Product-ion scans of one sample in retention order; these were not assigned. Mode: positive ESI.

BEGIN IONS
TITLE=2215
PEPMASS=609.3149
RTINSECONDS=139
313.2747 100
605.1988 11
449.2654 7
529.1844 7
125.0712 5
355.0618 5
230.0561 2
314.2803 2
393.2423 2
454.3462 2
501.2235 2
538.1865 2
545.1986 2
549.1695 2
END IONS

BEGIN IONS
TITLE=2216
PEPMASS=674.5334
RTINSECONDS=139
313.2697 100
184.0757 91
533.4212 37
609.2086 37
609.3855 37
656.4318 37
109.1053 18
147.1136 18
227.1707 18
267.2113 18
361.2289 18
418.2850 18
442.2547 18
446.2770 18
END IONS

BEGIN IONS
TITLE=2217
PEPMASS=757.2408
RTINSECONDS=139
184.0776 100
273.0847 64
185.0722 19
197.0396 19
674.5351 19
739.4958 19
313.2747 15
674.3599 15
169.0441 10
187.0811 10
561.2051 10
616.4897 10
86.0985 5
120.0881 5
END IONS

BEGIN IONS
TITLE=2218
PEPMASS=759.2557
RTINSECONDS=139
184.0737 100
741.2394 29
586.2087 23
757.2212 22
197.0416 20
757.5383 18
141.0567 7
273.0847 7
281.0490 7
313.2672 7
370.2315 7
561.2151 7
97.0768 5
120.0851 5
END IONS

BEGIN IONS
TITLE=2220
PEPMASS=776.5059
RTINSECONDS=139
760.5697 100
776.4951 92
184.0737 73
619.4905 16
742.4910 15
369.2182 9
277.1824 9
758.5481 9
760.2404 8
351.2064 7
307.2968 6
290.2688 4
601.4778 4
86.1037 3
END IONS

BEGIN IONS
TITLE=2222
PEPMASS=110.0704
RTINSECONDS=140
81.0466 100
65.0409 50
66.0466 50
82.0554 50
83.0641 50
92.0499 50
93.0503 50
95.0399 50
54.0114 43
55.0324 43
56.0525 43
67.0485 43
END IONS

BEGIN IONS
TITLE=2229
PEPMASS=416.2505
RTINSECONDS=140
210.1513 100
337.2147 74
354.2362 70
172.1110 30
227.1708 30
228.1588 30
371.2652 30
86.0998 20
129.0645 20
144.0634 20
147.0813 20
200.1388 20
208.0746 20
244.2046 20
END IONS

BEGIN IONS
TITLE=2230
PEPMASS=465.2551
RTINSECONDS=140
337.2147 100
447.2246 100
67.0555 67
95.0865 67
336.2116 67
344.0095 67
354.2256 67
371.2570 67
373.2064 67
391.2136 67
416.2327 67
71.0842 33
85.0624 33
100.1102 33
END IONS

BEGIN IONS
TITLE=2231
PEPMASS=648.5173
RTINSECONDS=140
648.5100 100
313.2648 15
397.2542 15
398.2435 15
184.0795 7
465.2632 7
541.2717 7
559.2761 7
60.0857 4
85.0404 4
86.0933 4
93.0679 4
107.0862 4
164.0571 4
END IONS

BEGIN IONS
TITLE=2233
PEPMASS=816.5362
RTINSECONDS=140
816.5364 100
184.0738 42
782.5530 26
798.5547 3
154.0418 2
186.0830 2
313.2822 2
332.1836 2
757.4960 2
764.4969 2
125.0052 1
314.1035 1
507.2728 1
545.1955 1
END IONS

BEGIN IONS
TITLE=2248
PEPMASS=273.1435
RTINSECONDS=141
120.0851 100
125.0776 96
100.1159 34
83.0667 24
101.1223 24
110.0733 24
210.1759 24
59.0662 19
81.0517 15
127.0941 15
129.1140 15
151.0980 15
157.0475 15
228.1801 15
END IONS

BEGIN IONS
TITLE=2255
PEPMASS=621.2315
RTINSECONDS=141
621.2304 100
529.2753 2
523.2245 1
577.2410 1
619.2950 1
313.2724 1
363.2752 1
545.2089 1
561.2055 1
619.5783 1
END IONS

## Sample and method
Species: Haliotis discus hannai
Acquired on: ABI Sciex 5600 TripleTOF
Material: hepatopancreas
Method: positive ion mode, HILIC
Acclimation: 30 °C for 62 days
Treatment: 31 °C acute heat for 3 hours
Run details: heat exposure: group H exposure to 31°C for 3hours; chromatography: HILIC; Acquity UPLC BEH Amide (100 x 2.1mm, 1.7µm)
Dataset: Metabolomics Adaptation of Juvenile Pacific Abalone Haliotis discus hannai to Heat Stress
